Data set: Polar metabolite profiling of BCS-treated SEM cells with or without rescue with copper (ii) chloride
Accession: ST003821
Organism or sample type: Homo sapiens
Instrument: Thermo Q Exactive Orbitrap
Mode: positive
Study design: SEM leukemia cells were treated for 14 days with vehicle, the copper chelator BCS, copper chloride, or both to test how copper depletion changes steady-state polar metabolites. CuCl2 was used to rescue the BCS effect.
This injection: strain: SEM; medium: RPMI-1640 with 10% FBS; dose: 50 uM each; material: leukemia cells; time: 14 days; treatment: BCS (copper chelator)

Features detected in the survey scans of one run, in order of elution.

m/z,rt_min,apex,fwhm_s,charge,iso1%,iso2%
142.086,2.39,2.3e5,52,-,-,-
132.102,2.39,1.5e5,35,-,-,-
160.097,2.39,1.4e5,95,-,-,-
117.070,2.39,1.1e5,102,-,-,-
159.157,2.39,9.9e4,32,-,-,-
194.081,2.41,3.2e5,32,-,-,-
174.112,2.41,1.8e5,32,-,-,-
157.043,2.41,1.6e5,12,-,-,-
250.051,2.41,1.5e5,57,-,-,-
144.102,2.41,1.2e5,47,-,-,-
252.134,2.41,1.0e5,15,-,-,-
234.077,2.44,5.6e5,57,-,-,-
470.067,2.44,4.3e5,15,-,-,-
156.066,2.44,2.9e5,13,-,-,-
233.092,2.44,1.1e5,14,-,-,-
369.350,2.44,8.2e4,14,-,-,-
189.196,2.46,2.4e5,86,-,-,-
125.107,2.46,1.7e5,16,-,-,-
250.988,2.46,9.8e4,24,-,-,-
160.133,2.49,2.2e5,66,-,-,-
130.123,2.49,1.7e5,27,-,-,-
207.113,2.49,1.4e5,15,-,-,-
218.081,2.49,1.3e5,17,-,-,-
206.139,2.49,6.5e4,9,-,-,-
197.081,2.51,5.1e5,14,-,-,-
141.066,2.51,3.8e5,18,-,-,-
139.123,2.51,3.2e5,17,-,-,-
181.061,2.51,2.6e5,19,-,-,-
199.071,2.51,1.7e5,36,-,-,-
229.118,2.51,1.5e5,27,-,-,-
205.191,2.51,1.3e5,82,-,-,-
116.016,2.54,6.4e5,52,-,-,-
178.123,2.54,4.1e5,112,-,-,-
121.076,2.54,2.8e5,15,-,-,-
151.112,2.54,1.1e5,112,-,-,-
208.170,2.54,1.1e5,98,-,-,-
186.124,2.54,7.7e4,26,-,-,-
124.076,2.56,7.0e5,15,-,-,-
198.053,2.56,3.2e5,14,-,-,-
222.053,2.56,1.9e5,12,-,-,-
193.002,2.56,1.5e5,95,-,-,-
214.107,2.56,1.3e5,18,-,-,-
165.091,2.56,9.5e4,17,-,-,-
148.087,2.56,8.4e4,8,-,-,-
354.151,2.56,7.7e4,12,-,-,-
462.361,2.56,7.3e4,9,-,-,-
187.054,2.59,4.1e5,14,-,-,-
172.097,2.59,2.5e5,25,-,-,-
183.113,2.59,1.7e5,45,-,-,-
195.065,2.59,1.1e5,6,-,-,-
342.117,2.59,1.1e5,6,-,-,-
338.157,2.59,7.7e4,9,-,-,-
125.096,2.59,7.1e4,17,-,-,-
239.055,2.61,5.9e5,17,-,-,-
261.037,2.61,4.5e5,12,-,-,-
277.010,2.61,3.4e5,12,-,-,-
297.107,2.61,3.4e5,12,-,-,-
239.079,2.61,2.9e5,12,-,-,-
169.133,2.61,2.6e5,28,-,-,-
284.112,2.61,1.4e5,11,-,-,-
160.076,2.61,1.3e5,12,-,-,-
286.248,2.61,1.3e5,48,-,-,-
227.055,2.64,5.6e5,17,-,-,-
166.050,2.64,2.2e5,33,-,-,-
126.055,2.64,2.2e5,14,-,-,-
172.054,2.64,1.8e5,12,-,-,-
205.097,2.64,1.5e5,20,-,-,-
449.336,2.64,1.4e5,90,-,-,-
210.013,2.64,1.4e5,26,-,-,-
219.174,2.64,1.1e5,153,-,-,-
435.218,2.64,1.1e5,48,-,-,-
237.087,2.64,6.8e4,8,-,-,-
208.016,2.66,4.7e5,29,-,-,-
110.060,2.66,4.5e5,15,-,-,-
140.034,2.66,2.4e5,17,-,-,-
203.082,2.66,1.8e5,24,-,-,-
186.149,2.66,1.0e5,42,-,-,-
302.243,2.66,1.0e5,55,-,-,-
116.107,2.66,9.0e4,14,-,-,-
162.055,2.69,4.3e5,12,-,-,-
238.118,2.69,1.0e5,32,-,-,-
381.170,2.69,9.9e4,60,-,-,-
221.092,2.69,9.5e4,23,-,-,-
123.055,2.71,6.9e5,15,-,-,-
170.045,2.71,3.8e5,15,-,-,-
98.060,2.71,1.4e5,14,-,-,-
109.101,2.71,9.6e4,54,-,-,-
299.951,2.71,8.9e4,9,-,-,-
354.335,2.71,8.1e4,37,-,-,-
359.370,2.71,7.6e4,11,-,-,-
198.076,2.74,4.0e5,14,-,-,-
127.050,2.74,3.3e5,12,-,-,-
164.143,2.74,2.9e5,102,-,-,-
437.045,2.74,1.9e5,21,-,-,-
112.076,2.74,1.9e5,80,-,-,-
109.076,2.74,1.2e5,23,-,-,-
193.097,2.74,1.0e5,18,-,-,-
178.050,2.74,9.7e4,15,-,-,-
130.086,2.76,5.1e5,21,-,-,-
100.076,2.76,4.6e5,39,-,-,-
178.159,2.76,3.2e5,110,-,-,-
438.219,2.76,2.0e5,88,-,-,-
223.096,2.76,1.1e5,17,-,-,-
211.060,2.76,1.1e5,9,-,-,-
457.303,2.76,1.1e5,24,-,-,-
151.090,2.76,9.0e4,9,-,-,-
220.108,2.76,9.0e4,15,-,-,-
225.087,2.76,8.9e4,54,-,-,-
182.045,2.76,8.5e4,11,-,-,-
172.170,2.76,8.5e4,51,-,-,-
294.054,2.79,6.7e5,30,1,13,-
356.036,2.79,2.7e5,26,-,-,-
165.048,2.79,2.0e5,12,-,-,-
188.055,2.79,1.9e5,20,-,-,-
236.103,2.79,1.6e5,29,-,-,-
307.045,2.79,1.2e5,14,-,-,-
569.009,2.79,9.2e4,14,-,-,-
120.081,2.79,8.8e4,9,-,-,-
433.030,2.79,7.1e4,9,-,-,-
191.082,2.81,1.8e5,18,-,-,-
159.059,2.81,1.3e5,11,-,-,-
307.037,2.81,1.0e5,15,-,-,-
388.056,2.81,7.2e4,12,-,-,-
188.038,2.84,3.9e5,15,-,-,-
376.058,2.84,3.6e5,17,-,-,-
217.107,2.84,1.2e5,76,-,-,-
295.037,2.84,1.0e5,14,-,-,-
225.039,2.84,7.8e4,8,-,-,-
295.211,2.84,6.9e4,36,-,-,-
158.027,2.86,3.0e5,15,-,-,-
131.082,2.86,2.1e5,14,-,-,-
86.060,2.86,2.0e5,102,-,-,-
219.026,2.86,1.5e5,11,-,-,-
136.100,2.86,1.0e5,9,-,-,-
313.048,2.86,9.4e4,11,-,-,-
230.175,2.86,7.9e4,21,-,-,-
254.063,2.86,7.9e4,8,-,-,-
75.055,2.86,7.8e4,36,-,-,-
282.132,2.86,7.1e4,12,-,-,-
298.096,2.89,4.6e5,12,-,-,-
568.989,2.89,2.7e5,24,-,-,-
409.014,2.89,1.7e5,30,-,-,-
489.089,2.89,1.5e5,21,-,-,-
543.066,2.89,1.3e5,27,-,-,-
206.066,2.89,1.1e5,14,-,-,-
146.027,2.89,1.0e5,9,-,-,-
199.144,2.89,9.3e4,9,-,-,-
165.102,2.89,8.7e4,26,-,-,-
229.154,2.89,7.1e4,11,-,-,-
232.081,2.91,3.6e5,17,-,-,-
338.080,2.91,3.1e5,15,-,-,-
307.099,2.91,2.1e5,27,-,-,-
260.185,2.91,1.8e5,32,-,-,-
235.069,2.91,1.7e5,15,-,-,-
142.050,2.91,1.5e5,31,-,-,-
136.062,2.91,1.1e5,49,-,-,-
113.107,2.91,9.9e4,67,-,-,-
277.081,2.91,9.3e4,12,-,-,-
178.061,2.91,8.7e4,13,-,-,-
200.128,2.91,8.3e4,25,-,-,-
212.055,2.91,7.9e4,15,-,-,-
395.993,2.91,7.1e4,25,-,-,-
146.118,2.91,6.4e4,19,-,-,-
157.061,2.94,5.2e5,10,-,-,-
211.071,2.94,5.0e5,43,-,-,-
208.154,2.94,3.8e5,14,-,-,-
184.060,2.94,3.5e5,22,-,-,-
355.004,2.94,3.0e5,21,-,-,-
174.076,2.94,2.6e5,14,-,-,-
235.108,2.94,2.4e5,14,-,-,-
100.039,2.94,2.1e5,9,-,-,-
349.109,2.94,2.0e5,15,-,-,-
155.034,2.94,1.8e5,15,-,-,-
90.055,2.94,1.8e5,16,-,-,-
341.042,2.94,1.6e5,15,-,-,-
184.097,2.94,1.6e5,16,-,-,-
76.039,2.94,1.4e5,7,-,-,-
224.103,2.94,1.3e5,52,-,-,-
133.076,2.94,1.3e5,28,-,-,-
114.055,2.94,1.3e5,27,-,-,-
522.251,2.94,1.2e5,83,-,-,-
229.034,2.94,1.1e5,13,-,-,-
237.087,2.94,1.1e5,34,-,-,-
194.045,2.94,1.0e5,12,-,-,-
176.082,2.94,9.6e4,7,-,-,-
239.102,2.94,7.3e4,14,-,-,-
475.073,2.96,6.8e5,19,1,23,-
134.081,2.96,6.4e5,13,-,-,-
355.062,2.96,6.3e5,12,1,20,-
168.066,2.96,4.7e5,15,-,-,-
72.044,2.96,4.4e5,9,-,-,-
110.071,2.96,4.1e5,9,-,-,-
324.064,2.96,3.7e5,30,-,-,-
196.060,2.96,3.5e5,26,-,-,-
135.055,2.96,3.1e5,15,-,-,-
182.092,2.96,3.1e5,30,-,-,-
157.049,2.96,2.7e5,15,-,-,-
140.071,2.96,2.4e5,12,-,-,-
128.051,2.96,1.8e5,7,-,-,-
266.113,2.96,1.5e5,21,-,-,-
